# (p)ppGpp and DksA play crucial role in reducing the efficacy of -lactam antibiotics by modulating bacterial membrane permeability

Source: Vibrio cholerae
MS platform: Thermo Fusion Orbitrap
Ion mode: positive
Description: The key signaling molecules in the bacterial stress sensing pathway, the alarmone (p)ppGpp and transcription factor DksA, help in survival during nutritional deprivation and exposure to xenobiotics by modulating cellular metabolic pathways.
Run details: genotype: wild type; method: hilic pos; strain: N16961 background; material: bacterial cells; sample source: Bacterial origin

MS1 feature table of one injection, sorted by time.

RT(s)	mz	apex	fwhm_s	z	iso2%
406	221.1384	8.8e3	41	-	-
406	152.8883	8.3e3	26	-	-
406	404.6991	8.2e3	25	-	-
406	496.6032	8.1e3	7	-	-
406	422.6704	7.9e3	25	-	-
406	306.3003	7.9e3	35	-	-
406	136.1050	7.7e3	37	-	-
406	126.0550	7.6e3	28	-	-
406	370.7666	7.1e3	25	-	-
406	171.1380	7.0e3	32	-	-
406	284.2949	6.2e3	34	-	-
408	149.0234	3.8e4	140	-	-
408	360.7169	2.7e4	32	-	-
408	288.7819	2.6e4	35	-	-
408	289.2738	2.3e4	113	-	-
408	322.7611	2.1e4	34	-	-
408	145.1084	2.0e4	7	-	-
408	194.1468	1.9e4	243	-	-
408	445.1202	1.9e4	19	-	-
408	334.6935	1.4e4	23	-	-
408	302.7507	1.3e4	25	-	-
408	436.6471	1.3e4	30	-	-
408	328.7691	1.3e4	30	-	-
408	282.2216	1.2e4	42	-	-
408	164.1362	1.0e4	28	-	-
408	318.7195	8.9e3	21	-	-
408	292.2200	8.6e3	51	-	-
408	264.7554	8.3e3	25	-	-
408	133.0860	8.2e3	39	-	-
408	402.7018	7.9e3	23	-	-
408	520.6294	7.9e3	25	-	-
408	168.1495	7.7e3	10	-	-
408	452.3219	7.6e3	32	-	-
408	386.7407	7.5e3	21	-	-
408	518.6318	6.9e3	26	-	-
408	232.8546	6.8e3	21	-	-
408	256.2635	6.6e3	23	-	-
410	344.7431	2.8e4	32	-	-
410	262.7580	2.2e4	28	-	-
410	384.6963	1.5e4	26	-	-
410	368.7223	1.0e4	23	-	-
410	338.6881	9.3e3	23	-	-
410	348.7380	8.6e3	25	-	-
410	248.7813	8.3e3	14	-	-
410	494.6057	6.6e3	19	-	-
411	215.1754	4.5e4	9	-	-
411	293.2880	3.9e4	156	-	-
411	275.0463	3.1e4	9	-	-
411	313.0022	2.1e4	7	-	-
411	247.2268	1.7e4	65	-	-
411	254.8365	1.5e4	32	-	-
411	420.6730	1.5e4	28	-	-
411	292.7926	1.1e4	23	-	-
411	218.8600	8.8e3	26	-	-
411	268.8314	8.0e3	14	-	-
411	226.1802	6.6e3	12	-	-
411	394.6493	6.4e3	11	-	-
413	189.0692	1.4e4	7	-	-
413	192.0689	1.1e4	7	-	-
413	252.1806	1.0e4	51	-	-
413	297.0282	8.7e3	7	-	-
413	255.2431	7.4e3	34	-	-
413	142.0863	6.9e3	12	-	-
415	129.1023	8.8e4	9	-	-
415	689.2111	6.5e4	7	1	-
415	229.0585	5.5e4	7	-	-
415	267.0144	3.2e4	7	-	-
415	841.1180	2.1e4	7	-	-
415	420.3191	1.8e4	60	-	-
415	855.0480	9.2e3	7	-	-
415	283.2245	9.2e3	48	-	-
415	75.0554	9.1e3	51	-	-
415	110.0601	7.5e3	18	-	-
417	779.1175	4.4e4	7	1	49
417	96.9219	2.8e4	26	-	-
417	649.2186	2.5e4	7	-	-
417	763.1438	2.3e4	7	-	-
417	251.0405	2.0e4	7	-	-
417	104.9924	1.5e4	49	-	-
417	173.0921	1.1e4	18	-	-
417	274.8265	1.1e4	23	-	-
417	288.9964	1.0e4	7	-	-
417	98.9189	9.9e3	26	-	-
417	465.1435	8.3e3	42	-	-
418	144.9275	3.1e4	23	-	-
418	234.8339	2.3e4	34	-	-
418	131.0816	2.1e4	67	-	-
418	260.7609	1.9e4	28	-	-
418	226.8208	1.8e4	19	-	-
418	336.6907	1.7e4	26	-	-
418	186.8283	1.6e4	25	-	-
418	228.8180	1.4e4	25	-	-
418	297.2399	1.3e4	51	-	-
418	300.7534	1.0e4	26	-	-
418	346.0095	9.3e3	9	-	-
418	200.8939	9.2e3	14	-	-
418	96.0445	8.2e3	41	-	-
418	263.2493	7.9e3	32	-	-
418	145.0972	6.3e3	12	-	-
418	248.1857	6.1e3	16	-	-
418	257.2476	6.0e3	34	-	-
420	161.0840	4.0e4	11	-	-
420	308.7665	2.7e4	28	-	-
420	310.7639	1.7e4	30	-	-
420	163.0811	1.7e4	7	-	-
420	318.7247	1.4e4	23	-	-
420	98.0714	1.2e4	53	-	-
420	205.0859	1.1e4	42	-	-
420	282.8397	9.7e3	16	-	-
420	174.1601	9.3e3	25	-	-
420	484.6529	7.9e3	16	-	-
420	102.1278	6.9e3	18	-	-
422	324.7404	4.7e4	9	-	-
422	242.7948	4.4e4	28	-	-
422	326.7380	3.8e4	16	-	-
422	290.8004	3.0e4	19	-	-
422	244.7920	3.0e4	16	-	-
422	400.6705	2.6e4	7	-	-
422	398.6731	1.9e4	5	-	-
422	372.7462	1.4e4	7	-	-
422	316.7274	1.4e4	25	-	-
422	292.7979	1.3e4	26	-	-
422	334.7903	1.2e4	11	-	-
422	276.2534	9.9e3	51	-	-
422	250.8653	9.8e3	28	-	-
422	374.7438	9.6e3	11	-	-
424	388.7201	7.3e4	12	-	-
424	846.3088	6.6e4	5	-	-
424	450.7205	5.6e4	12	-	-
424	352.7618	4.3e4	12	-	-
424	614.6750	3.9e4	10	-	-
424	867.2378	2.8e4	7	-	-
424	380.7070	2.4e4	14	-	-
424	312.8082	2.4e4	12	-	-
424	426.6943	2.3e4	12	-	-
424	586.6536	2.2e4	10	-	-
424	424.6968	2.0e4	14	-	-
424	588.6510	1.9e4	12	-	-
426	350.7641	6.1e4	12	-	-
426	370.7539	5.7e4	10	-	-
426	338.8320	5.1e4	10	-	-
426	252.8055	4.7e4	12	-	-
426	390.7177	4.6e4	10	-	-
426	478.7421	4.4e4	10	-	-
426	576.7005	3.9e4	10	-	-
426	452.7182	3.7e4	12	-	-
426	550.6766	3.6e4	10	-	-
426	483.0758	3.6e4	12	-	-
426	294.9294	3.5e4	12	-	-
426	289.1412	3.4e4	14	-	-
426	650.6329	3.2e4	10	-	-
426	552.6746	2.5e4	10	-	-
426	438.7884	2.5e4	10	-	-
426	712.6332	2.1e4	10	-	-
426	176.9043	2.1e4	7	-	-
426	538.7447	2.1e4	10	-	-
426	752.5871	2.0e4	10	-	-
426	578.6986	1.9e4	10	-	-
426	196.9524	1.6e4	26	-	-
426	488.6763	1.5e4	10	-	-
427	570.7626	8.8e4	10	-	-
427	516.8305	8.8e4	5	-	-
427	294.8799	7.5e4	9	-	-
427	388.8606	6.8e4	10	-	-
427	406.8267	6.8e4	9	-	-
427	376.8256	6.6e4	7	-	-
427	414.7625	6.6e4	9	-	-
427	672.6980	6.2e4	7	-	-
427	168.8622	6.1e4	12	-	-
427	278.8661	6.1e4	9	-	-
427	608.7186	5.9e4	7	-	-
427	512.8743	5.9e4	7	-	-
427	446.7619	5.8e4	7	-	-
427	336.8527	5.7e4	9	-	-
427	350.7826	5.7e4	9	-	-
427	572.7418	5.6e4	7	-	-
427	510.7417	5.4e4	7	-	-
427	476.7627	5.3e4	9	-	-
427	378.7859	5.2e4	10	-	-
427	416.8954	4.9e4	7	-	-
427	654.7430	4.6e4	5	-	-
427	434.8299	4.5e4	10	-	-
427	210.8727	4.4e4	9	-	-
427	616.7878	4.2e4	5	-	-
427	448.7594	3.7e4	7	-	-
427	458.7894	3.6e4	9	-	-
427	137.3670	3.3e4	7	-	-
427	450.7388	3.0e4	9	-	-
427	136.5156	3.0e4	9	-	-
427	512.7211	2.9e4	10	-	-
427	334.8152	2.8e4	7	-	-
427	400.8815	2.6e4	7	-	-
427	618.7674	2.3e4	9	-	-
427	392.9065	2.2e4	7	-	-
427	201.0888	2.1e4	10	-	-
427	317.1150	2.0e4	10	-	-
427	199.1693	1.9e4	83	-	-
427	294.8341	1.9e4	7	-	-
427	548.6975	1.6e4	7	-	-
427	352.7805	1.6e4	7	-	-
